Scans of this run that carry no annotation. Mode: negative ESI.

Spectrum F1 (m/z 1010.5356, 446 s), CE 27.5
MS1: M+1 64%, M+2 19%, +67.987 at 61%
m/z	Intensity
91.9749	34
93.8762	6
97.9599	5
112.9872	100
136.0762	6
168.9236	5
184.8420	6
466.8253	6

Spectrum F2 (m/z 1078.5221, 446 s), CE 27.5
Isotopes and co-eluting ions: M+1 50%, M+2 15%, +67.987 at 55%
m/z	Intensity
91.9716	17
91.9779	29
112.9872	100
114.1187	8
177.0071	8
180.9751	9
216.2044	7
222.8462	7
267.2239	8

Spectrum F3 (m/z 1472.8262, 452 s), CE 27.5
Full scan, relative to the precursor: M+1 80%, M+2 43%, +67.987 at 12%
m/z	Intensity
158.0471	34
253.9114	20
261.9429	16
306.0835	100
874.5833	20
956.4354	20
1165.7335	20

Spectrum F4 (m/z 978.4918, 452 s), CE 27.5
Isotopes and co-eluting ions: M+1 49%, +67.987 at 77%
m/z	Intensity
71.0096	7
91.9736	31
94.9725	7
112.9873	100
323.0219	7
349.9426	8
541.5981	10
609.5963	7
621.8831	8
622.8259	7
723.7110	7
863.4297	9

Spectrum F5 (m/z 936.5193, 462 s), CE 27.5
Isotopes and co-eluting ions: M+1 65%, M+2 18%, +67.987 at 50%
m/z	Intensity
91.9736	24
112.9871	100
360.9293	8
735.8826	8

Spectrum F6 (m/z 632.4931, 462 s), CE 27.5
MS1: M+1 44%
m/z	Intensity
67.9818	8
91.9729	28
91.9791	18
95.9490	8
167.0361	8
184.9620	8
632.4915	100

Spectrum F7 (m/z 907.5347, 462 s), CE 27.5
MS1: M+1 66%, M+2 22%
m/z	Intensity
81.8932	37
91.9724	79
91.9784	64
120.1159	37
152.9969	41
241.0135	64
281.2491	100
518.8151	44
564.5427	48
599.5424	49
907.5261	99

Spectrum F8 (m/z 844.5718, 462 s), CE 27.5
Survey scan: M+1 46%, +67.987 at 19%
m/z	Intensity
89.0250	100
91.9727	32
150.9548	22
279.2328	34

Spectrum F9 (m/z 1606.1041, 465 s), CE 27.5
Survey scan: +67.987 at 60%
m/z	Intensity
234.6327	7
253.2191	29
279.2334	100
280.2371	24
303.2321	55
304.2377	21
515.8922	8
665.8357	9
696.8356	9
740.5340	11
741.5243	14
790.5432	12
791.5433	12
1144.7349	9

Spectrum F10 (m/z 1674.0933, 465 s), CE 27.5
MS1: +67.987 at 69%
m/z	Intensity
115.9152	44
130.3843	52
138.9268	53
215.9855	65
279.2338	74
486.0058	77
529.4718	88
578.0951	87
606.2406	81
606.3430	100
805.0206	88

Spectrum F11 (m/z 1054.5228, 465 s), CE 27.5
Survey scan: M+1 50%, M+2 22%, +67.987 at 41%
m/z	Intensity
88.8404	5
91.9738	20
112.9872	100
203.4042	6

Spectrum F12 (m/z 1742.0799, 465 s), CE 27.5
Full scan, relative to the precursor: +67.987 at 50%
m/z	Intensity
159.3904	52
166.9144	55
182.9205	47
245.1952	61
258.6888	50
258.7672	51
529.0627	82
815.6569	77
1126.6669	78
1659.5863	100

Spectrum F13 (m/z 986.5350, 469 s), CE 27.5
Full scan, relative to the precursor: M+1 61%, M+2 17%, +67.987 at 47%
m/z	Intensity
71.8915	4
89.0885	5
91.9779	12
112.9872	100
409.7836	5
468.8444	5
550.1133	5

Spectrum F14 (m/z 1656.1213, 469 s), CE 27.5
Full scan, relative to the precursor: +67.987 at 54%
m/z	Intensity
168.2692	15
279.2333	50
289.8134	13
303.2333	100
336.3386	13
388.8717	15
600.8447	19
790.5380	24
805.3898	18
1236.3461	22

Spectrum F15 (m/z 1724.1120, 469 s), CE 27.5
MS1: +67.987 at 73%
m/z	Intensity
158.7542	42
162.8019	50
165.3863	51
672.9268	73
939.6285	74
1234.5157	81
1263.0674	75
1519.0176	90
1708.1559	100

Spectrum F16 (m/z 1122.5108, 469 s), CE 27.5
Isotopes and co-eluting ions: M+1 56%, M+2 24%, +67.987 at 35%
m/z	Intensity
91.9763	76
108.9640	11
112.9872	100
121.1231	12
130.8924	13
363.1693	13
377.4626	13

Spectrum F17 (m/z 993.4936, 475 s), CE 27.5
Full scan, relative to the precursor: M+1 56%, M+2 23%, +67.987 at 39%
m/z	Intensity
91.9716	24
91.9780	49
99.9411	8
101.1125	9
179.8806	8
223.0013	9
241.0122	25
255.2341	30
289.1085	8
303.2329	40
391.2269	24
553.2763	20
784.1381	10
857.5203	100

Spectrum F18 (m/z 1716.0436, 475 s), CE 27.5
m/z	Intensity
241.0118	42
255.2343	31
274.7072	13
303.2331	38
304.2366	14
317.1731	14
375.0388	14
391.2266	20
857.5192	100
858.5146	46
879.5270	24
1331.2452	22
1336.9066	19
1418.5348	19

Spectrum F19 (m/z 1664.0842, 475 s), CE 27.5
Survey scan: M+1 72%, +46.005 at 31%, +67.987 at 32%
m/z	Intensity
123.3641	25
143.9510	26
156.4721	27
168.8304	30
177.0606	28
241.0130	50
282.2949	36
303.2317	63
701.9978	45
857.5287	100
858.5227	97

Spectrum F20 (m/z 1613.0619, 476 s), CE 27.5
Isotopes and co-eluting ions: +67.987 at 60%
m/z	Intensity
137.8009	27
168.6238	25
194.0037	31
210.3400	30
228.6771	34
303.2325	54
375.3620	43
478.9059	36
679.4572	43
747.0043	44
857.5228	100
858.5267	71
1229.0614	40
1417.2266	44

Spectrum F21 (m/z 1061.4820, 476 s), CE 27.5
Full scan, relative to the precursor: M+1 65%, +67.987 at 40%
m/z	Intensity
91.9743	98
96.9371	20
103.9526	19
119.0320	22
241.0129	27
255.2327	24
278.1552	22
303.2323	26
330.9801	22
451.7333	23
629.1727	23
747.9542	24
857.5081	100

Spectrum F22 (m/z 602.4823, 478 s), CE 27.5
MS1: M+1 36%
m/z	Intensity
91.9725	17
115.9697	6
266.8655	8
351.1193	7
439.6764	7
602.4832	100

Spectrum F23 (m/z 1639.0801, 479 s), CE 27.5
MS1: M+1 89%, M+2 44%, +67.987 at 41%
m/z	Intensity
206.8568	4
208.5303	4
223.0010	5
232.6859	5
241.0127	18
255.2334	25
303.2334	26
330.9458	5
353.5573	5
358.7218	5
391.2251	11
553.2806	11
857.5172	100
900.4089	6

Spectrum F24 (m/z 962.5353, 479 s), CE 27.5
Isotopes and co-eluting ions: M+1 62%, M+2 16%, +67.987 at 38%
m/z	Intensity
91.9706	8
91.9768	31
108.8539	3
112.9872	100
118.8481	3
277.9545	4
302.2993	4
483.1997	4

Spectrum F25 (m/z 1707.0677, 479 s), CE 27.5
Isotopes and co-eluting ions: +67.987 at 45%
m/z	Intensity
152.9976	13
241.0134	44
246.3959	15
255.2335	24
303.2345	43
328.7485	19
380.7796	16
383.9657	17
553.2770	25
808.3442	19
857.5140	100
858.5324	73
931.1699	25
1651.3618	29

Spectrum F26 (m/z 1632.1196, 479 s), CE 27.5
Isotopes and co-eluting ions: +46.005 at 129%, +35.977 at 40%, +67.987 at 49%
m/z	Intensity
131.7558	9
135.2092	10
137.7602	9
177.0105	13
178.8277	10
214.9530	12
279.2337	100
280.2370	31
303.2317	25
625.8887	19

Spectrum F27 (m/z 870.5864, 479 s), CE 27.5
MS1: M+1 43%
m/z	Intensity
89.0251	100
91.9726	36
91.9789	18
192.8231	8
262.9999	6
279.2325	27
418.7787	8
437.8556	7
562.5168	7
788.9169	7

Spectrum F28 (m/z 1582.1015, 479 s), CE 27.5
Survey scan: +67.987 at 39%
m/z	Intensity
115.8971	6
124.6837	7
150.7105	7
151.6184	8
159.5441	7
199.5711	8
253.2175	8
279.2329	100
293.8080	12
427.8766	12
766.5446	19
788.5520	14
801.7391	11

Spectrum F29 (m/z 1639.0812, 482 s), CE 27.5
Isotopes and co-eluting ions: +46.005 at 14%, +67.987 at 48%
m/z	Intensity
114.3863	19
121.1384	18
128.7502	21
137.3513	22
139.7058	23
157.2073	28
241.0124	48
288.8201	31
303.2353	39
652.5012	37
692.3185	41
857.5183	100
858.5260	100
1541.7352	49

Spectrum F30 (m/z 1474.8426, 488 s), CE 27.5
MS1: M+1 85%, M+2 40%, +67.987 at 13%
m/z	Intensity
116.0363	18
262.0915	20
306.0826	100
761.6079	22
778.1516	20
1167.7490	26
1430.2246	20
1474.8518	94

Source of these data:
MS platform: Thermo Q Exactive Orbitrap
Sample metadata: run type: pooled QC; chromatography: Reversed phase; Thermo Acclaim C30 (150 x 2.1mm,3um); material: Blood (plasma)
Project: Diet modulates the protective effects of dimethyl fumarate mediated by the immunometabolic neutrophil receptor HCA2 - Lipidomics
